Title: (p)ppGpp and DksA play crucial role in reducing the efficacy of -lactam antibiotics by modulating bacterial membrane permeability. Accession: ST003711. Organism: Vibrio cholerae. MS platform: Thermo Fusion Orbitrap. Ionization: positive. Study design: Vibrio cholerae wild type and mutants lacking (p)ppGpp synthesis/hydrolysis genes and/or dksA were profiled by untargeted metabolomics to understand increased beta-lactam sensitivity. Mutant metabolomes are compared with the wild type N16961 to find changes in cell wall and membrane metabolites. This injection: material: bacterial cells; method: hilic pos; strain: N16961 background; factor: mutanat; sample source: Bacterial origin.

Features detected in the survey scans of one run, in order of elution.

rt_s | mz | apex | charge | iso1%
268 | 365.7073 | 9.4e3 | - | -
268 | 634.4185 | 8.4e3 | - | -
268 | 482.5587 | 8.3e3 | - | -
268 | 678.4003 | 6.7e3 | - | -
268 | 513.5725 | 6.2e3 | - | -
268 | 548.5065 | 5.8e3 | - | -
268 | 490.5481 | 5.6e3 | - | -
268 | 708.3510 | 5.6e3 | - | -
268 | 323.2987 | 5.3e3 | - | -
269 | 721.5070 | 1.4e4 | - | -
269 | 226.0241 | 1.3e4 | - | -
269 | 340.6854 | 1.1e4 | - | -
269 | 375.8867 | 8.1e3 | - | -
269 | 632.4213 | 6.6e3 | - | -
269 | 456.6027 | 6.5e3 | - | -
269 | 301.9540 | 6.5e3 | - | -
269 | 139.1482 | 5.9e3 | - | -
269 | 696.3716 | 5.8e3 | - | -
269 | 482.4053 | 5.1e3 | - | -
269 | 131.0816 | 5.0e3 | - | -
269 | 556.4914 | 4.7e3 | - | -
269 | 539.7258 | 4.6e3 | - | -
271 | 356.1201 | 6.4e4 | 1 | 17
271 | 175.0017 | 2.6e4 | - | -
271 | 219.1339 | 2.5e4 | - | -
271 | 315.9307 | 1.7e4 | - | -
271 | 754.9260 | 1.1e4 | - | -
271 | 326.1095 | 1.0e4 | - | -
271 | 364.0654 | 9.7e3 | - | -
271 | 636.4159 | 9.6e3 | - | -
271 | 309.2273 | 9.5e3 | - | -
271 | 294.2905 | 8.4e3 | - | -
271 | 248.9563 | 8.2e3 | - | -
271 | 327.1412 | 8.0e3 | - | -
271 | 391.8606 | 7.0e3 | - | -
271 | 676.4028 | 6.7e3 | - | -
271 | 756.9228 | 6.6e3 | - | -
271 | 447.8218 | 6.5e3 | - | -
271 | 224.0778 | 6.3e3 | - | -
271 | 541.8069 | 5.4e3 | - | -
271 | 289.2374 | 5.0e3 | - | -
271 | 196.9524 | 4.6e3 | - | -
273 | 373.8893 | 1.1e4 | - | -
273 | 389.8632 | 1.0e4 | - | -
273 | 149.0597 | 9.9e3 | - | -
273 | 292.9938 | 8.6e3 | - | -
273 | 694.3740 | 8.6e3 | - | -
273 | 525.2809 | 6.6e3 | - | -
273 | 604.4678 | 5.6e3 | - | -
273 | 124.0870 | 4.6e3 | - | -
273 | 172.1526 | 4.6e3 | - | -
275 | 241.9980 | 3.5e4 | 1 | 12
275 | 103.0544 | 2.1e4 | - | -
275 | 588.9385 | 1.2e4 | 2 | 85
275 | 318.0117 | 1.1e4 | - | -
275 | 335.9831 | 8.5e3 | - | -
275 | 474.5741 | 6.2e3 | - | -
275 | 167.0833 | 6.0e3 | - | -
275 | 131.0492 | 6.0e3 | - | -
275 | 393.9417 | 5.8e3 | - | -
275 | 468.0087 | 5.7e3 | - | -
275 | 568.4253 | 5.5e3 | - | -
276 | 394.0761 | 6.1e4 | 1 | 17
276 | 180.1019 | 2.3e4 | - | -
276 | 290.1710 | 1.1e4 | - | -
276 | 118.0652 | 1.1e4 | - | -
276 | 192.0397 | 1.1e4 | - | -
276 | 317.9281 | 8.9e3 | - | -
276 | 186.0761 | 7.8e3 | - | -
276 | 557.7808 | 7.2e3 | - | -
276 | 378.1021 | 6.9e3 | - | -
276 | 465.8771 | 6.3e3 | - | -
276 | 266.7531 | 5.9e3 | - | -
276 | 320.0090 | 5.5e3 | - | -
276 | 81.0449 | 5.5e3 | - | -
276 | 210.0118 | 5.3e3 | - | -
276 | 615.7395 | 5.1e3 | - | -
276 | 136.1050 | 5.0e3 | - | -
278 | 208.0137 | 3.2e4 | - | -
278 | 407.9183 | 1.6e4 | - | -
278 | 409.9156 | 1.2e4 | - | -
278 | 218.0924 | 1.1e4 | - | -
278 | 467.8743 | 9.5e3 | - | -
278 | 481.8510 | 8.1e3 | - | -
278 | 354.9416 | 5.6e3 | - | -
278 | 342.0868 | 5.5e3 | - | -
278 | 427.3784 | 5.0e3 | - | -
278 | 123.0918 | 4.7e3 | - | -
278 | 108.0557 | 4.7e3 | - | -
280 | 244.0792 | 3.0e4 | - | -
280 | 333.9858 | 2.3e4 | - | -
280 | 297.0582 | 1.9e4 | - | -
280 | 222.0972 | 1.5e4 | - | -
280 | 157.0761 | 1.5e4 | - | -
280 | 456.6966 | 1.4e4 | - | -
280 | 483.8482 | 1.2e4 | - | -
280 | 391.9444 | 8.7e3 | - | -
280 | 259.1653 | 8.5e3 | - | -
280 | 588.5879 | 7.1e3 | - | -
280 | 523.1733 | 6.1e3 | - | -
280 | 223.0826 | 5.4e3 | - | -
282 | 232.9015 | 5.0e4 | - | -
282 | 306.8341 | 4.6e4 | - | -
282 | 290.8602 | 3.5e4 | - | -
282 | 268.8782 | 3.4e4 | - | -
282 | 216.9276 | 3.2e4 | - | -
282 | 136.1121 | 2.9e4 | - | -
282 | 247.0938 | 2.6e4 | - | -
282 | 178.9717 | 2.6e4 | - | -
282 | 380.7667 | 2.4e4 | - | -
282 | 308.8316 | 2.4e4 | - | -
282 | 382.7641 | 2.0e4 | - | -
282 | 364.7928 | 1.9e4 | - | -
282 | 388.8840 | 1.9e4 | - | -
282 | 366.7902 | 1.9e4 | - | -
282 | 270.8756 | 1.7e4 | - | -
282 | 350.9281 | 1.7e4 | - | -
282 | 663.4538 | 1.6e4 | - | -
282 | 292.8576 | 1.5e4 | - | -
282 | 252.9043 | 1.5e4 | - | -
282 | 196.9438 | 1.5e4 | - | -
282 | 234.8996 | 1.4e4 | - | -
282 | 440.7226 | 1.2e4 | - | -
282 | 438.7255 | 1.2e4 | - | -
282 | 334.9542 | 1.1e4 | - | -
282 | 198.0074 | 9.9e3 | - | -
282 | 274.8863 | 8.0e3 | - | -
282 | 701.4095 | 8.0e3 | - | -
282 | 281.0090 | 7.5e3 | - | -
282 | 133.0990 | 7.2e3 | - | -
282 | 622.9697 | 6.4e3 | - | -
282 | 146.0601 | 6.0e3 | - | -
283 | 188.0706 | 5.9e4 | 1 | 12
283 | 360.9947 | 2.4e4 | - | -
283 | 839.2890 | 1.1e4 | - | -
283 | 219.0764 | 8.0e3 | - | -
283 | 298.0969 | 7.9e3 | - | -
283 | 374.2286 | 7.2e3 | - | -
283 | 764.3491 | 7.0e3 | - | -
283 | 226.1802 | 5.2e3 | - | -
283 | 175.0866 | 5.2e3 | - | -
283 | 217.1183 | 4.8e3 | - | -
283 | 431.2497 | 4.7e3 | - | -
285 | 159.0917 | 6.2e4 | 1 | 13
285 | 153.0407 | 4.1e4 | - | -
285 | 162.0761 | 3.5e4 | - | -
285 | 515.9932 | 1.8e4 | - | -
285 | 558.3134 | 1.5e4 | - | -
285 | 334.1762 | 1.4e4 | - | -
285 | 500.0192 | 1.2e4 | - | -
285 | 551.9702 | 1.1e4 | - | -
285 | 535.9961 | 9.9e3 | - | -
285 | 246.1448 | 8.6e3 | - | -
285 | 307.0649 | 7.7e3 | - | -
285 | 294.1448 | 6.0e3 | - | -
285 | 537.9935 | 6.0e3 | - | -
285 | 509.8734 | 5.9e3 | - | -
287 | 433.9434 | 5.4e4 | - | -
287 | 423.0064 | 1.2e4 | - | -
287 | 361.0140 | 1.2e4 | - | -
287 | 144.0656 | 1.1e4 | - | -
287 | 130.0652 | 1.1e4 | - | -
287 | 270.0832 | 7.7e3 | - | -
287 | 398.9883 | 7.3e3 | - | -
287 | 328.0629 | 5.7e3 | - | -
287 | 444.9884 | 5.3e3 | - | -
287 | 451.1729 | 4.8e3 | - | -
289 | 380.0135 | 3.9e4 | - | -
289 | 435.9408 | 2.9e4 | - | -
289 | 324.0592 | 2.0e4 | - | -
289 | 362.0088 | 1.7e4 | - | -
289 | 158.0839 | 1.6e4 | - | -
289 | 757.0063 | 1.4e4 | 1 | 33
289 | 338.0499 | 1.3e4 | - | -
289 | 830.9390 | 1.2e4 | - | -
289 | 243.0603 | 7.0e3 | - | -
289 | 688.4911 | 7.0e3 | - | -
289 | 888.8975 | 6.8e3 | - | -
289 | 337.0658 | 6.7e3 | - | -
289 | 455.9432 | 6.5e3 | - | -
289 | 425.2760 | 6.3e3 | - | -
289 | 362.9740 | 5.7e3 | - | -
289 | 525.3886 | 5.4e3 | - | -
289 | 332.0837 | 4.9e3 | - | -
289 | 345.0400 | 4.5e3 | - | -
291 | 753.0116 | 5.7e4 | 1 | 23
291 | 627.1285 | 5.2e4 | 1 | 21
291 | 323.0520 | 4.4e4 | - | -
291 | 283.0911 | 4.3e4 | - | -
291 | 320.0392 | 3.0e4 | - | -
291 | 288.0938 | 2.5e4 | - | -
291 | 828.9414 | 2.4e4 | - | -
291 | 812.9676 | 2.2e4 | 1 | 28
291 | 298.0782 | 2.0e4 | - | -
291 | 184.0466 | 2.0e4 | - | -
291 | 382.0108 | 1.8e4 | - | -
291 | 810.9702 | 1.4e4 | - | -
291 | 886.9002 | 1.2e4 | - | -
291 | 156.0516 | 1.1e4 | - | -
291 | 904.8713 | 9.6e3 | - | -
291 | 665.1022 | 9.1e3 | - | -
291 | 900.8765 | 9.0e3 | - | -
291 | 182.1176 | 8.4e3 | - | -
291 | 135.0302 | 8.3e3 | - | -
291 | 284.0391 | 8.2e3 | - | -
291 | 281.0995 | 8.0e3 | - | -
291 | 301.0973 | 7.8e3 | - | -
291 | 358.0994 | 6.9e3 | - | -
291 | 721.0638 | 6.3e3 | - | -
291 | 113.0459 | 5.9e3 | - | -
291 | 332.1201 | 5.4e3 | - | -
291 | 245.0881 | 5.0e3 | - | -
291 | 356.3524 | 5.0e3 | - | -
291 | 976.8064 | 5.0e3 | - | -
292 | 282.0834 | 4.7e4 | - | -
292 | 964.1683 | 1.3e4 | - | -
292 | 902.8740 | 1.2e4 | - | -
292 | 286.0781 | 1.1e4 | - | -
292 | 850.2826 | 1.0e4 | - | -
292 | 313.0892 | 9.7e3 | - | -
292 | 331.0998 | 8.9e3 | - | -
292 | 706.0980 | 8.4e3 | - | -
292 | 419.9668 | 6.7e3 | - | -
292 | 289.1254 | 6.4e3 | - | -
294 | 737.0377 | 3.6e4 | 1 | 18
294 | 962.1708 | 2.5e4 | - | -
294 | 316.0888 | 1.6e4 | - | -
294 | 566.1830 | 1.2e4 | - | -
294 | 565.1751 | 1.2e4 | - | -
294 | 151.0489 | 7.5e3 | - | -
294 | 168.0516 | 5.8e3 | - | -
294 | 583.1854 | 5.8e3 | - | -
294 | 399.9827 | 5.7e3 | - | -
294 | 683.0746 | 4.9e3 | - | -
294 | 780.0301 | 4.8e3 | - | -
296 | 300.0939 | 4.8e4 | - | -
296 | 344.0369 | 3.5e4 | - | -
296 | 272.0990 | 2.4e4 | - | -
296 | 153.0538 | 2.4e4 | - | -
296 | 183.0626 | 2.4e4 | - | -
296 | 315.1047 | 1.6e4 | - | -
296 | 299.1100 | 1.3e4 | - | -
296 | 888.2383 | 1.3e4 | - | -
296 | 946.1971 | 1.0e4 | - | -
296 | 462.0633 | 8.7e3 | - | -
296 | 314.0732 | 8.3e3 | - | -
296 | 645.4805 | 8.1e3 | - | -
296 | 615.4038 | 7.4e3 | - | -
296 | 206.0747 | 7.4e3 | - | -
296 | 321.0471 | 7.0e3 | - | -
296 | 681.0582 | 6.9e3 | - | -
296 | 343.1478 | 6.9e3 | - | -
296 | 764.5436 | 6.8e3 | - | -
296 | 304.0888 | 6.7e3 | - | -
296 | 381.0169 | 6.3e3 | - | -
296 | 598.1965 | 6.0e3 | - | -
296 | 284.2948 | 5.6e3 | - | -
296 | 679.5115 | 5.3e3 | - | -
296 | 199.1692 | 4.9e3 | - | -
298 | 307.0843 | 2.7e4 | - | -
298 | 663.1052 | 2.5e4 | 1 | 24
298 | 332.3312 | 2.4e4 | - | -
298 | 302.3054 | 2.2e4 | - | -
298 | 189.0870 | 2.1e4 | - | -
298 | 478.0375 | 2.1e4 | - | -
298 | 826.9442 | 1.8e4 | - | -
298 | 175.0900 | 1.7e4 | - | -
298 | 343.1553 | 1.4e4 | - | -
298 | 738.5280 | 1.2e4 | 1 | 53
298 | 454.2930 | 1.1e4 | - | -
298 | 330.3366 | 9.7e3 | - | -
298 | 382.0670 | 8.6e3 | - | -
298 | 440.0725 | 8.5e3 | - | -
298 | 302.1500 | 7.8e3 | - | -
298 | 284.1578 | 7.7e3 | - | -
298 | 736.5124 | 6.9e3 | - | -
298 | 333.1769 | 6.7e3 | - | -
298 | 409.2717 | 6.0e3 | - | -
298 | 203.2231 | 5.7e3 | - | -
298 | 269.1608 | 5.7e3 | - | -
298 | 785.2782 | 5.3e3 | - | -
299 | 184.1332 | 5.0e4 | - | -
299 | 397.9849 | 4.4e4 | - | -
299 | 471.9173 | 1.3e4 | - | -
299 | 396.9909 | 1.3e4 | - | -
299 | 814.9648 | 9.0e3 | - | -
299 | 741.0325 | 8.6e3 | - | -
299 | 674.3720 | 8.5e3 | - | -
299 | 884.9029 | 8.4e3 | - | -
299 | 453.9462 | 8.4e3 | - | -
299 | 434.9470 | 6.9e3 | - | -
299 | 829.9448 | 6.2e3 | - | -
299 | 437.9388 | 5.7e3 | - | -
299 | 346.2226 | 5.1e3 | - | -
299 | 334.0994 | 4.6e3 | - | -
301 | 545.8499 | 2.6e4 | - | -
301 | 203.1390 | 2.3e4 | - | -
301 | 543.8527 | 2.2e4 | - | -
301 | 529.8759 | 2.2e4 | - | -
301 | 527.8787 | 1.9e4 | - | -
301 | 417.9694 | 1.7e4 | - | -
301 | 243.1829 | 1.7e4 | - | -
301 | 547.8471 | 1.5e4 | - | -
301 | 469.9201 | 1.4e4 | - | -
301 | 460.9624 | 1.2e4 | - | -
301 | 619.7825 | 1.2e4 | - | -
301 | 621.7798 | 1.0e4 | - | -
301 | 507.8760 | 8.4e3 | - | -
301 | 252.9044 | 8.1e3 | - | -
301 | 605.8058 | 8.1e3 | - | -
301 | 202.1438 | 6.4e3 | - | -
303 | 581.9307 | 2.0e4 | 2 | 54
303 | 306.8341 | 1.7e4 | - | -
303 | 603.8086 | 1.0e4 | - | -
303 | 531.8733 | 9.6e3 | - | -
303 | 601.8113 | 8.8e3 | - | -
303 | 553.3689 | 8.3e3 | - | -
303 | 677.7413 | 7.9e3 | - | -
303 | 269.0995 | 7.7e3 | - | -
303 | 695.7127 | 7.7e3 | - | -
303 | 617.7853 | 7.6e3 | - | -
303 | 364.7928 | 7.5e3 | - | -
303 | 333.9857 | 7.2e3 | - | -
303 | 702.5246 | 7.2e3 | - | -
303 | 366.7902 | 6.5e3 | - | -
303 | 382.7642 | 6.4e3 | - | -
303 | 146.1176 | 6.1e3 | - | -
303 | 679.7383 | 5.9e3 | - | -
303 | 600.9085 | 5.7e3 | - | -
303 | 251.2047 | 5.6e3 | - | -
305 | 375.2617 | 4.0e4 | 2 | 51
305 | 166.1227 | 3.4e4 | - | -
305 | 398.1690 | 2.1e4 | - | -
305 | 314.2075 | 1.8e4 | - | -
305 | 276.1555 | 1.5e4 | - | -
305 | 374.2286 | 9.0e3 | - | -
305 | 327.1300 | 6.4e3 | - | -
307 | 304.2999 | 6.6e4 | 1 | 24
307 | 274.2741 | 6.3e4 | 1 | 15
307 | 246.7840 | 1.9e4 | - | -
307 | 297.1810 | 1.3e4 | - | -
307 | 488.5506 | 1.1e4 | - | -
307 | 333.3345 | 8.7e3 | - | -
307 | 436.1248 | 8.6e3 | - | -
307 | 353.1473 | 8.5e3 | - | -
307 | 318.3004 | 7.5e3 | - | -
307 | 693.7151 | 7.3e3 | - | -
307 | 187.1264 | 6.3e3 | - | -
307 | 525.8808 | 6.0e3 | - | -
307 | 345.7385 | 5.6e3 | - | -
307 | 710.3479 | 5.4e3 | - | -
307 | 532.4396 | 5.2e3 | - | -
307 | 122.0965 | 5.1e3 | - | -
307 | 690.3795 | 4.9e3 | - | -
308 | 115.0867 | 4.8e4 | - | -
308 | 336.6907 | 4.5e4 | - | -
308 | 262.7580 | 3.6e4 | - | -
308 | 338.6881 | 2.5e4 | - | -
308 | 410.6233 | 2.2e4 | - | -
308 | 264.7554 | 1.7e4 | - | -
308 | 100.1122 | 1.4e4 | - | -
308 | 230.2479 | 1.2e4 | - | -
308 | 408.6261 | 1.2e4 | - | -
308 | 546.5089 | 1.2e4 | - | -
308 | 454.6050 | 1.1e4 | - | -
308 | 338.1478 | 9.6e3 | - | -
308 | 466.5846 | 9.5e3 | - | -
308 | 380.6725 | 9.3e3 | - | -
308 | 482.5587 | 9.0e3 | - | -
308 | 530.5350 | 7.4e3 | - | -
308 | 192.1747 | 6.9e3 | - | -
308 | 526.5407 | 6.5e3 | - | -
308 | 859.5729 | 6.4e3 | - | -
308 | 511.5750 | 6.0e3 | - | -
308 | 480.3084 | 5.3e3 | - | -
308 | 289.2374 | 5.3e3 | - | -
310 | 300.1918 | 4.3e4 | 1 | 23
310 | 260.7609 | 3.6e4 | - | -
310 | 334.6934 | 2.7e4 | - | -
310 | 167.1179 | 2.0e4 | - | -
310 | 638.4727 | 1.8e4 | - | -
310 | 392.6519 | 1.3e4 | - | -
310 | 139.9148 | 1.1e4 | - | -
310 | 414.6180 | 1.1e4 | - | -
310 | 558.4886 | 1.1e4 | - | -
310 | 398.6440 | 9.8e3 | - | -
310 | 283.2246 | 9.6e3 | - | -
310 | 238.1726 | 9.5e3 | - | -
310 | 315.1915 | 9.3e3 | - | -
310 | 222.7960 | 8.5e3 | - | -
310 | 692.3769 | 7.8e3 | - | -
310 | 302.7456 | 7.3e3 | - | -
310 | 98.9190 | 7.1e3 | - | -
310 | 421.6684 | 6.6e3 | - | -
310 | 908.3842 | 6.2e3 | - | -
310 | 151.0966 | 4.8e3 | - | -
310 | 296.7286 | 4.8e3 | - | -
310 | 266.7529 | 4.6e3 | - | -
312 | 479.1873 | 3.2e4 | - | -
312 | 396.6467 | 1.9e4 | - | -
